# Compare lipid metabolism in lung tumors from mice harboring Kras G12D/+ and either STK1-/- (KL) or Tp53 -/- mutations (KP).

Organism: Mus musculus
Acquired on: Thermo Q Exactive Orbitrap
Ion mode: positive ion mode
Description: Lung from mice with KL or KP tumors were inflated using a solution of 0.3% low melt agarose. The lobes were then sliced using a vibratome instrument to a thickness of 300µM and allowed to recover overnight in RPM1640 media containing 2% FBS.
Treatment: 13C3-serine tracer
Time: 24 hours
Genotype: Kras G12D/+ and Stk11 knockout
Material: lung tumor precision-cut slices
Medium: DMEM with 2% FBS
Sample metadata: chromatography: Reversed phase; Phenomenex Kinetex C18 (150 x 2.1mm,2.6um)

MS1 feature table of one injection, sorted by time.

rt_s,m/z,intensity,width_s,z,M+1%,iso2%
797,648.629,9.8e5,5,1,59,-
797,828.647,8.5e5,7,-,-,-
797,851.670,8.2e5,6,-,-,-
797,719.614,7.6e5,8,-,-,-
797,940.797,7.3e5,12,-,-,-
797,801.685,3.6e6,5,1,55,43
797,888.837,7.1e5,21,-,-,-
798,792.671,6.2e6,5,1,52,31
798,1574.332,1.1e6,5,1,102,-
799,850.669,2.0e6,5,-,-,-
799,1050.773,1.4e6,6,1,60,-
799,631.621,9.3e5,5,-,-,-
799,771.638,5.4e6,6,1,45,17
799,630.545,2.9e6,5,1,41,-
799,669.545,1.5e6,7,1,46,-
799,630.618,1.3e6,5,-,-,-
799,830.606,1.1e6,5,1,81,-
799,668.561,6.9e5,5,-,-,-
800,1600.346,6.3e6,5,1,78,48
800,594.582,4.9e6,5,1,42,21
800,552.571,1.4e6,6,1,54,-
800,1631.379,6.6e5,3,-,-,-
800,851.641,2.0e6,8,-,-,-
800,577.575,1.8e6,5,-,-,-
800,1593.267,9.1e5,5,-,-,-
801,578.578,1.1e6,6,-,-,-
801,1548.250,1.0e6,6,-,-,-
801,1636.423,9.3e5,4,-,-,-
801,846.704,8.3e5,4,-,-,-
801,1026.774,1.2e6,4,1,48,-
801,825.749,1.0e6,6,-,-,-
802,576.571,4.4e6,7,-,-,-
802,837.672,4.2e6,15,1,33,-
802,844.723,1.4e6,14,-,-,-
802,852.646,1.4e6,4,-,-,-
802,782.597,9.8e5,3,-,-,-
802,1594.270,7.9e5,4,-,-,-
802,749.589,6.9e5,9,-,-,-
802,1547.246,1.2e6,6,-,-,-
803,848.651,3.4e6,8,-,-,-
803,880.748,1.0e6,13,-,-,-
803,1776.510,9.1e5,15,-,-,-
804,618.546,4.3e6,6,1,47,-
804,824.614,3.2e6,6,1,54,24
804,978.753,6.8e5,3,-,-,-
804,756.589,1.9e6,14,1,54,-
804,579.583,7.6e5,5,-,-,-
804,834.601,7.1e5,3,-,-,-
804,940.797,7.0e5,12,-,-,-
805,649.623,1.3e6,5,-,-,-
805,1729.523,9.7e5,12,-,-,-
805,849.657,2.2e6,9,-,-,-
805,648.619,1.6e6,5,-,-,-
805,594.545,1.1e6,7,-,-,-
805,910.774,1.1e6,3,1,70,-
805,953.746,8.3e5,3,-,-,-
805,804.592,6.7e5,7,-,-,-
806,806.607,3.4e6,9,1,45,-
806,626.635,2.0e6,6,-,-,-
806,608.625,1.5e6,5,-,-,-
806,589.519,1.1e6,6,-,-,-
806,611.561,4.7e6,6,1,48,-
806,646.598,4.2e6,6,1,53,16
806,648.556,1.5e6,4,-,-,-
806,1730.526,7.8e5,13,-,-,-
806,784.609,7.8e5,7,-,-,-
807,607.470,4.4e6,5,-,-,-
807,651.553,4.3e6,4,1,37,-
807,918.704,3.7e6,24,1,41,-
807,1155.048,2.8e6,4,1,113,34
807,593.503,2.0e6,5,-,-,-
807,774.601,2.0e6,8,-,-,-
807,879.744,1.8e6,8,-,-,-
807,977.762,1.3e6,7,-,-,-
807,852.644,1.0e6,7,-,-,-
807,1471.238,9.9e5,6,-,-,-
807,794.644,8.8e5,7,-,-,-
807,708.545,8.1e5,5,-,-,-
807,782.607,2.5e6,9,-,-,-
807,629.572,1.1e6,7,-,-,-
807,912.837,1.0e6,16,-,-,-
807,788.543,7.6e5,5,-,-,-
807,944.772,6.9e5,7,-,-,-
808,1160.003,6.6e6,5,1,97,36
808,874.670,1.9e6,8,1,65,-
808,1424.249,1.1e6,6,1,88,65
808,828.745,6.6e5,13,-,-,-
808,600.520,2.1e6,5,-,-,-
808,571.521,1.9e6,5,-,-,-
808,624.556,1.8e6,8,1,58,-
808,608.474,1.6e6,5,-,-,-
808,775.605,1.4e6,4,-,-,-
808,555.516,1.2e6,5,-,-,-
808,600.556,8.5e5,5,-,-,-
809,544.531,6.5e6,5,1,40,8
809,926.760,1.4e6,15,1,71,-
809,821.743,1.0e6,6,-,-,-
809,806.762,9.0e5,14,-,-,-
809,802.660,7.7e5,12,-,-,-
809,769.558,7.3e5,17,-,-,-
809,985.900,6.8e5,13,-,-,-
809,760.608,6.4e5,8,-,-,-
810,788.689,3.7e6,5,-,-,-
810,786.683,3.1e6,5,1,50,-
810,933.811,2.0e6,26,1,50,-
810,1683.539,1.1e6,7,-,-,-
810,663.454,8.8e5,4,-,-,-
810,758.605,8.5e5,8,-,-,-
810,836.543,8.1e5,8,-,-,-
810,1117.994,7.2e5,3,-,-,-
810,819.659,6.3e5,5,-,-,-
810,908.770,7.5e6,20,-,-,-
810,976.757,2.8e6,6,-,-,-
810,645.545,1.4e6,7,-,-,-
810,861.764,1.4e6,13,-,-,-
810,852.745,1.3e6,21,-,-,-
810,728.396,1.1e6,2,-,-,-
810,730.352,7.3e5,4,-,-,-
811,856.745,4.0e6,15,1,35,-
811,1050.774,2.2e6,4,1,56,-
811,956.740,1.2e6,5,-,-,-
811,889.805,1.1e6,14,-,-,-
811,863.710,9.6e5,10,-,-,-
811,529.510,8.4e5,5,-,-,-
811,573.487,8.4e5,10,-,-,-
812,800.653,3.8e6,13,1,56,-
812,860.760,3.3e6,13,-,-,-
812,932.808,2.9e6,16,-,-,-
812,644.551,2.7e6,5,-,-,-
812,932.864,6.9e5,6,-,-,-
812,830.709,3.5e6,5,1,50,22
812,568.530,1.7e6,7,1,53,-
812,787.606,1.3e6,9,-,-,-
812,1685.544,1.1e6,3,-,-,-
812,959.790,9.6e5,13,-,-,-
812,881.801,7.7e5,3,-,-,-
812,578.587,6.9e5,4,-,-,-
813,982.786,1.2e6,10,-,-,-
813,905.758,1.1e6,9,1,76,-
813,579.582,8.3e5,5,-,-,-
813,996.733,8.2e5,5,1,71,-
813,793.614,8.1e5,12,-,-,-
813,853.748,7.2e5,12,-,-,-
813,918.850,6.6e5,16,-,-,-
813,812.697,4.5e6,5,-,-,-
813,998.809,2.9e6,24,-,-,-
813,650.644,1.2e6,3,1,42,-
813,820.663,7.7e5,6,-,-,-
813,668.655,6.7e5,6,-,-,-
813,749.531,6.7e5,8,-,-,-
814,881.779,5.3e6,18,-,-,-
814,909.773,4.9e6,17,1,36,-
814,833.711,4.3e6,6,1,51,20
814,615.535,9.6e5,5,-,-,-
814,892.808,7.1e5,8,-,-,-
814,855.741,6.6e6,18,-,-,-
814,879.762,1.9e6,15,-,-,-
814,848.616,1.5e6,5,1,78,-
814,888.801,1.5e6,17,-,-,-
814,861.681,1.4e6,7,1,63,-
814,663.475,1.2e6,4,1,45,-
814,654.545,1.0e6,6,1,49,-
814,888.837,9.9e5,35,1,65,-
814,632.634,7.6e5,6,-,-,-
814,954.752,7.3e5,13,-,-,-
814,890.724,7.0e5,6,-,-,-
815,800.616,2.4e6,6,1,68,-
815,917.732,1.9e6,9,1,73,-
815,712.572,1.4e6,3,-,-,-
815,1684.542,9.4e5,12,-,-,-
815,744.598,9.1e5,6,1,46,-
815,983.790,8.8e5,6,-,-,-
815,730.538,7.3e5,16,-,-,-
815,867.718,6.6e5,9,-,-,-
815,832.241,4.2e6,5,1,84,72
815,798.683,3.1e6,5,1,49,29
815,871.715,2.0e6,15,-,-,-
815,843.718,1.9e6,13,-,-,-
815,632.561,1.5e6,6,-,-,-
815,914.723,1.2e6,5,1,77,-
815,780.671,1.1e6,5,-,-,-
815,809.743,8.1e5,11,-,-,-
815,1706.528,7.0e5,14,-,-,-
815,913.841,6.5e5,5,-,-,-
815,796.622,6.3e5,7,-,-,-
816,878.758,3.3e6,15,-,-,-
816,712.588,2.3e6,10,1,56,-
816,633.486,1.6e6,5,1,34,-
816,1026.774,1.4e6,5,1,78,-
816,958.786,1.3e6,10,-,-,-
816,1501.349,1.3e6,4,1,92,-
816,880.797,8.3e5,15,-,-,-
816,756.731,7.5e5,12,-,-,-
816,597.601,4.6e6,5,-,-,-
816,986.757,1.0e6,6,1,49,-
816,951.802,9.7e5,8,-,-,-
816,836.543,9.0e5,29,-,-,-
816,1263.119,8.5e5,3,-,-,-
816,860.842,7.1e5,7,-,-,-
817,596.598,5.3e6,6,-,-,-
817,705.661,1.2e6,5,1,54,-
817,1212.035,1.0e6,4,1,85,-
817,764.523,8.3e5,9,-,-,-
817,1078.797,6.9e5,5,-,-,-
817,864.648,6.9e5,4,-,-,-
817,890.663,4.0e6,7,1,69,-
817,645.546,2.5e6,3,1,53,-
817,755.727,1.7e6,12,-,-,-
817,610.592,1.4e6,5,-,-,-
817,684.569,1.3e6,4,-,-,-
817,938.853,1.1e6,25,-,-,-
817,685.573,1.1e6,2,-,-,-
818,1523.332,9.9e5,7,1,111,88
818,1292.220,7.5e5,3,-,-,-
818,754.537,6.4e5,4,-,-,-
818,859.795,9.7e5,20,-,-,-
819,535.509,7.6e6,7,1,41,12
819,553.519,6.4e6,7,1,46,9
819,826.669,3.3e6,10,1,52,-
819,1076.789,2.7e6,7,1,58,-
819,640.624,2.3e6,5,1,48,-
819,626.536,2.1e6,7,-,-,-
819,763.753,2.0e6,6,-,-,-
819,874.632,1.4e6,5,1,69,-
819,768.770,7.1e5,2,-,-,-
819,621.554,7.0e5,6,-,-,-
819,570.546,7.0e6,5,1,33,7
819,743.687,4.6e6,13,1,51,29
819,623.502,4.4e6,12,-,-,-
819,1002.775,3.1e6,6,1,66,-
819,740.677,2.5e6,14,-,-,-
819,757.733,1.5e6,12,1,64,84
819,761.746,1.3e6,11,-,-,-
819,834.602,8.9e5,12,-,-,-
820,837.682,6.5e6,8,1,70,-
820,824.617,3.9e6,7,1,55,-
820,691.527,3.3e6,5,-,-,-
820,753.720,2.1e6,12,1,51,-
820,824.670,1.5e6,8,-,-,-
820,831.695,1.1e6,8,-,-,-
820,878.789,6.5e5,4,-,-,-
821,750.710,1.2e6,13,-,-,-
821,765.760,1.1e6,10,1,53,64
821,764.757,9.3e5,12,-,-,-
821,768.589,8.7e5,20,-,-,-
821,769.773,7.7e5,12,-,-,-
821,669.545,4.5e6,6,1,45,15
821,651.535,2.2e6,6,-,-,-
821,624.504,2.1e6,7,-,-,-
821,752.715,1.5e6,10,-,-,-
821,999.812,9.7e5,13,-,-,-
822,748.704,1.3e6,9,-,-,-
822,747.700,1.3e6,9,-,-,-
822,762.751,7.0e5,10,-,-,-
822,624.620,3.2e6,7,1,45,-
822,700.551,3.1e6,6,1,62,-
822,823.667,2.5e6,8,-,-,-
822,1052.788,1.4e6,9,-,-,-
822,1477.313,1.2e6,3,-,-,-
822,657.565,7.4e5,7,-,-,-
823,916.679,5.7e6,8,1,49,20
823,749.706,1.8e6,10,-,-,-
823,692.531,1.2e6,7,-,-,-
823,740.523,1.2e6,6,1,57,-
823,545.457,7.9e5,4,-,-,-
823,583.509,6.8e5,9,-,-,-
823,665.490,6.6e6,5,1,50,13
823,620.552,5.7e6,6,-,-,-
823,668.561,3.3e6,7,1,48,-
823,950.797,3.1e6,21,-,-,-
823,751.714,2.1e6,11,-,-,-
823,962.758,1.5e6,5,-,-,-
823,1504.255,1.3e6,7,1,134,69
823,695.573,8.0e5,6,-,-,-
823,985.900,6.8e5,8,-,-,-
824,608.598,1.4e6,6,-,-,-
824,590.587,1.3e6,4,1,42,-
824,1053.793,1.1e6,5,-,-,-
824,656.561,1.1e6,7,-,-,-
824,1276.045,1.0e6,5,1,86,-
824,886.783,8.5e5,11,-,-,-
824,852.638,7.6e5,5,-,-,-
824,1705.524,7.2e5,16,-,-,-
824,758.614,6.7e5,9,-,-,-
824,696.576,6.6e5,5,-,-,-
824,557.457,6.6e5,5,-,-,-
824,622.613,3.8e6,8,-,-,-
824,660.558,1.6e6,5,1,33,-
824,741.680,1.3e6,10,-,-,-
825,876.684,1.6e6,7,-,-,-
825,600.507,1.6e6,13,-,-,-
825,994.756,6.5e5,5,-,-,-
825,951.741,7.7e6,27,-,-,-
825,866.665,7.6e6,7,1,66,-
825,850.633,4.1e6,6,1,74,-
825,623.617,2.9e6,7,-,-,-
825,915.795,2.0e6,15,-,-,-
825,657.610,1.5e6,5,-,-,-
825,858.792,1.2e6,25,-,-,-
825,756.552,1.2e6,8,-,-,-
825,738.603,8.2e5,14,-,-,-
825,726.588,7.6e5,8,1,54,-
825,999.812,7.6e5,7,-,-,-
825,939.858,6.9e5,6,-,-,-
826,580.538,4.2e6,5,-,-,-
826,1028.791,2.7e6,6,1,76,27
826,880.735,2.7e6,14,-,-,-
826,930.760,2.4e6,16,-,-,-
826,950.820,1.9e6,29,1,73,-
826,599.504,3.7e6,18,-,-,-
826,808.622,2.9e6,7,1,54,23
826,953.747,1.8e6,25,-,-,-
826,967.716,1.6e6,24,1,66,-
826,1728.510,1.6e6,10,1,66,39
826,817.652,1.0e6,4,-,-,-
826,518.369,8.0e5,26,-,-,-
826,663.454,7.9e5,6,-,-,-
827,826.634,2.5e6,8,-,-,-
827,772.666,1.0e6,12,-,-,-
827,730.538,6.6e5,8,-,-,-
827,828.640,6.5e5,5,-,-,-
827,773.275,1.9e6,5,1,61,36
828,952.745,4.8e6,28,-,-,-
828,902.781,3.5e6,13,-,-,-
828,672.629,2.5e6,8,1,52,19
828,1732.464,1.7e6,9,1,99,58
828,1727.508,1.6e6,8,-,-,-
828,683.501,7.4e5,5,-,-,-
828,821.723,7.3e5,16,-,-,-
828,667.527,5.9e6,6,1,45,10
828,521.493,1.3e6,7,-,-,-
828,736.609,9.4e5,9,-,-,-
829,893.700,6.7e6,19,1,65,-
829,712.588,1.4e6,5,1,52,-
829,623.571,1.2e6,6,-,-,-
829,904.788,7.9e5,10,-,-,-
829,630.618,3.6e6,8,1,55,-
829,772.274,2.1e6,5,-,-,-
829,654.618,2.0e6,8,1,39,-
829,675.532,7.8e5,7,1,68,-
829,931.765,7.8e5,11,-,-,-
829,871.768,6.7e5,6,-,-,-
829,752.558,6.5e5,8,-,-,-
829,780.589,6.4e5,8,-,-,-
830,585.524,6.6e6,6,1,38,9
830,929.756,3.4e6,18,-,-,-
830,676.550,1.8e6,5,1,52,-
830,894.683,1.4e6,8,-,-,-
830,928.775,1.2e6,9,-,-,-
830,1481.258,1.0e6,4,-,-,-
830,881.739,8.7e5,13,-,-,-
830,757.555,7.0e5,14,-,-,-
830,975.740,6.8e5,13,-,-,-
830,600.556,2.1e6,6,1,42,-
830,838.768,1.0e6,15,-,-,-
830,916.797,8.9e5,19,-,-,-
831,612.543,3.7e6,5,-,-,-
831,565.519,3.7e6,5,1,41,12
831,903.784,2.7e6,9,-,-,-
831,641.491,1.0e6,4,1,41,-
831,726.566,8.3e5,8,1,63,-
831,887.788,7.2e5,14,-,-,-
831,966.738,6.4e5,14,-,-,-
832,971.789,5.3e6,18,-,-,-
832,643.527,4.7e6,6,1,50,-
832,914.793,2.8e6,14,-,-,-
832,758.605,2.2e6,7,1,46,-
832,895.707,1.7e6,16,-,-,-
832,887.862,1.2e6,13,-,-,-
832,774.637,8.6e5,9,-,-,-
832,917.701,8.6e5,9,-,-,-
832,945.732,8.3e5,10,-,-,-
832,813.548,8.0e5,15,-,-,-
832,944.827,7.8e5,9,-,-,-
832,929.779,7.1e5,3,-,-,-
832,653.553,3.5e6,9,1,35,-
832,1011.916,1.4e6,12,-,-,-
832,874.654,8.3e5,17,-,-,-
833,841.716,3.9e6,7,1,62,-
833,621.546,2.6e6,6,1,47,-
833,839.709,1.2e6,8,-,-,-
833,541.519,7.2e5,5,-,-,-
834,1527.355,7.4e5,4,1,63,-
834,652.551,6.4e6,7,-,-,-
834,523.472,2.0e6,13,-,-,-
835,728.634,2.8e6,16,1,64,-
835,942.694,2.2e6,9,-,-,-
835,523.509,1.2e6,6,-,-,-
835,983.882,8.4e5,16,-,-,-
835,632.624,6.8e5,10,-,-,-
835,634.613,5.6e6,6,1,42,13
835,800.655,1.4e6,6,1,48,-
835,671.614,1.2e6,5,-,-,-
836,616.603,5.2e6,6,1,38,-
836,776.653,2.9e6,7,1,43,-
836,672.617,2.0e6,5,1,31,-
836,670.611,1.6e6,7,-,-,-
836,692.655,1.5e6,6,1,49,-
836,978.839,7.4e5,4,-,-,-
836,883.793,7.0e5,25,-,-,-
